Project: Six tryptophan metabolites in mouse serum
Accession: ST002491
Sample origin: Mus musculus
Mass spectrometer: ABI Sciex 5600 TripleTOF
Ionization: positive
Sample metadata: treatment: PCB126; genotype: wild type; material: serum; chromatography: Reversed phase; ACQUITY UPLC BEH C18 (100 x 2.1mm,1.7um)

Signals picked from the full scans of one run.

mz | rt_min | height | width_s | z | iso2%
437.973 | 1.43 | 5.8e3 | 7 | - | -
137.045 | 1.47 | 1.2e4 | 10 | - | -
455.089 | 1.47 | 6.4e3 | 10 | - | -
639.431 | 1.47 | 2.6e3 | 12 | - | -
382.019 | 1.47 | 2.5e3 | 7 | - | -
467.321 | 1.47 | 2.5e3 | 126 | - | -
291.070 | 1.51 | 1.0e4 | 10 | - | -
559.149 | 1.51 | 9.3e3 | 7 | - | -
233.982 | 1.51 | 4.5e3 | 12 | - | -
352.009 | 1.59 | 3.6e3 | 12 | - | -
407.999 | 1.63 | 6.9e3 | 24 | 1 | -
101.023 | 1.63 | 4.1e3 | 24 | - | -
380.004 | 1.63 | 3.1e3 | 14 | 1 | -
141.015 | 1.63 | 2.7e3 | 24 | - | -
271.146 | 1.70 | 3.3e3 | 45 | - | -
290.979 | 1.82 | 3.2e3 | 24 | - | -
289.972 | 1.82 | 3.1e3 | 24 | - | -
291.069 | 2.34 | 1.5e4 | 10 | 1 | -
137.045 | 2.34 | 1.0e4 | 10 | - | -
269.088 | 2.34 | 4.0e3 | 10 | 1 | -
284.099 | 2.34 | 2.5e3 | 7 | - | -
307.044 | 2.34 | 2.4e3 | 12 | - | -
132.101 | 2.38 | 8.7e4 | 12 | 1 | 1
160.075 | 2.38 | 4.0e4 | 7 | 1 | -
86.096 | 2.38 | 2.8e4 | 12 | 1 | -
177.101 | 2.38 | 5.0e3 | 7 | - | -
153.066 | 2.38 | 2.3e3 | 12 | - | -
669.439 | 2.42 | 3.3e3 | 12 | - | -
655.426 | 2.42 | 2.7e3 | 546 | - | -
218.138 | 2.46 | 3.6e4 | 7 | - | -
294.154 | 2.46 | 1.2e4 | 10 | 1 | -
285.083 | 2.46 | 5.1e3 | 7 | - | -
276.144 | 2.46 | 4.9e3 | 12 | - | -
153.040 | 2.46 | 4.2e3 | 7 | - | -
191.081 | 2.46 | 2.9e3 | 10 | - | -
262.165 | 2.54 | 8.4e3 | 10 | - | -
245.150 | 2.65 | 6.5e3 | 10 | 1 | -
250.093 | 2.73 | 1.5e4 | 7 | - | -
265.079 | 2.77 | 4.1e3 | 10 | - | -
247.129 | 2.81 | 7.0e3 | 10 | 1 | -
279.101 | 2.81 | 6.5e3 | 10 | 1 | -
308.118 | 2.81 | 4.4e3 | 10 | - | -
311.124 | 2.85 | 7.6e3 | 12 | 1 | -
166.086 | 2.93 | 1.2e5 | 10 | 1 | 1
120.080 | 2.93 | 9.5e4 | 10 | 1 | 1
188.068 | 2.93 | 4.9e3 | 10 | - | -
103.053 | 2.93 | 4.8e3 | 10 | - | -
131.048 | 2.93 | 4.0e3 | 10 | - | -
149.060 | 2.93 | 3.4e3 | 10 | - | -
628.433 | 2.93 | 2.4e3 | 26 | - | -
685.472 | 2.97 | 3.2e3 | 124 | 1 | -
641.446 | 3.01 | 2.6e3 | 520 | 1 | -
328.139 | 3.05 | 3.5e3 | 7 | - | -
141.958 | 3.05 | 2.4e3 | 88 | - | -
168.063 | 3.13 | 3.0e3 | 7 | - | -
205.016 | 3.17 | 5.3e3 | 7 | - | -
334.134 | 3.25 | 4.5e3 | 10 | - | -
220.118 | 3.33 | 6.8e3 | 10 | - | -
217.105 | 3.37 | 2.7e3 | 7 | - | -
279.134 | 3.41 | 6.2e3 | 10 | - | -
237.124 | 3.45 | 3.5e3 | 10 | - | -
232.154 | 3.49 | 1.1e5 | 7 | 1 | -
330.082 | 3.49 | 3.0e3 | 10 | - | -
188.070 | 3.64 | 1.8e5 | 7 | 1 | -
205.097 | 3.64 | 1.5e5 | 10 | 1 | -
146.060 | 3.64 | 9.7e3 | 7 | - | -
144.080 | 3.64 | 6.6e3 | 7 | - | -
132.080 | 3.64 | 4.9e3 | 7 | - | -
351.237 | 3.68 | 2.6e3 | 10 | - | -
683.455 | 3.68 | 2.6e3 | 12 | - | -
329.193 | 3.68 | 2.4e3 | 86 | - | -
713.472 | 3.72 | 3.7e3 | 10 | - | -
533.326 | 3.72 | 2.4e3 | 10 | 1 | -
247.129 | 3.92 | 2.3e3 | 7 | - | -
195.081 | 4.12 | 1.3e4 | 10 | - | -
190.050 | 4.12 | 2.7e3 | 7 | - | -
262.148 | 4.16 | 4.5e3 | 7 | - | -
227.089 | 4.20 | 1.1e4 | 14 | 1 | -
169.086 | 4.20 | 3.3e3 | 7 | - | -
195.063 | 4.28 | 6.9e3 | 7 | - | -
213.073 | 4.32 | 3.7e3 | 10 | - | -
295.129 | 4.44 | 1.4e4 | 7 | - | -
316.212 | 4.71 | 3.0e4 | 10 | - | -
246.170 | 4.71 | 6.7e3 | 10 | - | -
202.047 | 4.75 | 4.2e3 | 7 | 1 | -
180.066 | 4.75 | 3.6e3 | 7 | - | -
105.033 | 4.75 | 3.0e3 | 7 | - | -
183.062 | 4.75 | 3.0e3 | 7 | - | -
285.132 | 4.79 | 4.4e3 | 10 | - | -
246.170 | 4.87 | 7.7e3 | 10 | 1 | -
295.128 | 4.87 | 2.4e3 | 12 | - | -
209.078 | 5.11 | 3.7e4 | 7 | - | -
169.085 | 5.11 | 8.6e3 | 7 | - | -
258.018 | 5.11 | 2.9e3 | 7 | - | -
227.089 | 5.23 | 7.9e3 | 10 | 1 | -
187.096 | 5.23 | 5.0e3 | 14 | - | -
289.139 | 5.23 | 4.2e3 | 14 | - | -
321.166 | 5.39 | 7.3e3 | 10 | - | -
227.089 | 5.39 | 3.7e3 | 10 | - | -
209.079 | 5.51 | 4.0e4 | 10 | - | -
169.085 | 5.51 | 4.5e3 | 10 | - | -
258.019 | 5.51 | 3.9e3 | 10 | - | -
151.075 | 5.51 | 3.3e3 | 14 | - | -
285.131 | 5.66 | 6.6e3 | 10 | 1 | -
227.128 | 5.66 | 2.8e3 | 12 | - | -
554.908 | 5.74 | 2.6e4 | 7 | 1 | -
565.220 | 5.74 | 2.2e4 | 7 | 3 | -
555.576 | 5.74 | 1.3e4 | 7 | - | -
424.418 | 5.74 | 1.2e4 | 7 | 2 | -
560.565 | 5.74 | 1.1e4 | 7 | - | -
843.351 | 5.74 | 8.1e3 | 7 | - | -
424.166 | 5.74 | 7.0e3 | 7 | - | -
848.829 | 5.74 | 5.3e3 | 7 | - | -
416.681 | 5.74 | 3.6e3 | 7 | - | -
840.845 | 5.74 | 2.6e3 | 7 | - | -
227.090 | 5.78 | 2.3e3 | 10 | - | -
245.136 | 5.90 | 6.4e3 | 7 | - | -
241.105 | 6.02 | 9.5e3 | 10 | - | -
197.078 | 6.02 | 8.4e3 | 10 | - | -
157.085 | 6.02 | 4.8e3 | 10 | - | -
241.105 | 6.26 | 1.3e4 | 7 | - | -
447.093 | 6.26 | 2.6e3 | 10 | - | -
260.186 | 6.34 | 2.6e4 | 10 | - | -
206.081 | 6.38 | 3.6e3 | 7 | - | -
255.120 | 6.42 | 2.4e3 | 10 | - | -
241.105 | 6.65 | 4.4e4 | 10 | 1 | -
201.112 | 6.65 | 6.3e3 | 14 | - | -
314.067 | 6.65 | 3.2e3 | 14 | - | -
199.094 | 6.65 | 2.5e3 | 10 | 1 | -
299.147 | 6.81 | 3.1e3 | 10 | 1 | -
441.116 | 7.01 | 4.7e3 | 10 | 1 | -
436.160 | 7.01 | 2.6e3 | 10 | - | -
430.129 | 7.29 | 1.3e5 | 7 | - | -
171.101 | 7.29 | 8.2e4 | 7 | 1 | -
431.135 | 7.29 | 8.2e4 | 7 | 1 | 26
125.096 | 7.29 | 4.1e4 | 7 | 1 | -
143.106 | 7.29 | 7.5e3 | 7 | - | -
135.080 | 7.29 | 4.2e3 | 7 | - | -
211.094 | 7.33 | 8.7e4 | 7 | 1 | -
399.187 | 7.33 | 3.8e4 | 7 | - | -
415.164 | 7.33 | 3.3e4 | 7 | - | -
283.051 | 7.33 | 1.5e4 | 10 | - | -
284.057 | 7.33 | 1.2e4 | 10 | 1 | 40
233.076 | 7.33 | 1.1e4 | 7 | - | -
153.090 | 7.33 | 6.9e3 | 7 | - | -
227.059 | 7.33 | 2.7e3 | 10 | - | -
288.054 | 7.33 | 2.3e3 | 10 | 1 | -
551.183 | 7.37 | 4.2e3 | 10 | - | -
215.127 | 7.41 | 1.7e4 | 17 | - | -
313.162 | 7.41 | 1.0e4 | 7 | - | -
273.168 | 7.45 | 4.3e3 | 48 | 1 | -
255.120 | 7.53 | 2.0e4 | 17 | 1 | -
233.138 | 7.53 | 4.4e3 | 10 | - | -
327.077 | 7.53 | 3.0e3 | 12 | - | -
977.494 | 7.72 | 1.3e4 | 7 | - | -
977.242 | 7.72 | 1.2e4 | 7 | 2 | -
977.995 | 7.72 | 5.6e3 | 7 | - | -
982.989 | 7.72 | 4.3e3 | 7 | - | -
983.241 | 7.72 | 3.1e3 | 7 | - | -
416.997 | 7.80 | 2.8e3 | 17 | - | -
186.222 | 7.96 | 2.3e3 | 12 | - | -
341.093 | 8.52 | 3.0e3 | 14 | - | -
269.137 | 8.55 | 5.8e4 | 10 | 1 | -
229.144 | 8.55 | 3.4e4 | 10 | 1 | 2
190.087 | 8.55 | 1.3e4 | 10 | - | -
225.110 | 8.55 | 1.2e4 | 7 | - | -
185.118 | 8.55 | 1.1e4 | 7 | - | -
247.155 | 8.55 | 8.7e3 | 10 | 1 | -
297.066 | 8.55 | 8.0e3 | 7 | - | -
298.073 | 8.55 | 5.5e3 | 7 | 1 | 102
139.111 | 8.55 | 4.9e3 | 7 | - | -
301.073 | 8.55 | 3.4e3 | 10 | - | -
331.209 | 8.59 | 3.3e3 | 159 | 1 | 15
271.151 | 8.59 | 2.8e3 | 76 | - | -
546.212 | 8.59 | 2.3e3 | 14 | - | -
788.929 | 8.83 | 4.0e3 | 7 | - | -
288.217 | 8.95 | 5.5e3 | 7 | - | -
480.278 | 8.95 | 2.4e3 | 12 | - | -
853.969 | 9.27 | 4.0e3 | 12 | - | -
281.172 | 9.27 | 2.8e3 | 10 | - | -
975.822 | 9.27 | 2.7e3 | 12 | - | -
759.195 | 9.27 | 2.6e3 | 12 | - | -
854.094 | 9.31 | 4.0e3 | 12 | - | -
854.221 | 9.31 | 3.1e3 | 12 | - | -
853.843 | 9.31 | 3.0e3 | 10 | 2 | -
759.306 | 9.31 | 2.7e3 | 12 | - | -
975.963 | 9.31 | 2.5e3 | 12 | - | -
975.677 | 9.31 | 2.5e3 | 12 | - | -
158.961 | 9.39 | 3.2e3 | 185 | - | -
209.117 | 9.43 | 3.4e3 | 10 | - | -
283.152 | 9.58 | 5.5e3 | 10 | - | -
315.178 | 9.58 | 2.5e3 | 402 | - | -
283.152 | 9.74 | 3.3e3 | 10 | - | -
199.133 | 9.78 | 1.8e4 | 10 | - | -
239.125 | 9.78 | 1.3e4 | 10 | - | -
213.110 | 9.98 | 2.7e4 | 10 | 1 | -
191.128 | 9.98 | 3.0e3 | 10 | - | -
211.133 | 10.10 | 6.8e3 | 10 | 1 | -
233.115 | 10.10 | 5.6e3 | 10 | - | -
246.243 | 10.14 | 7.0e3 | 7 | - | -
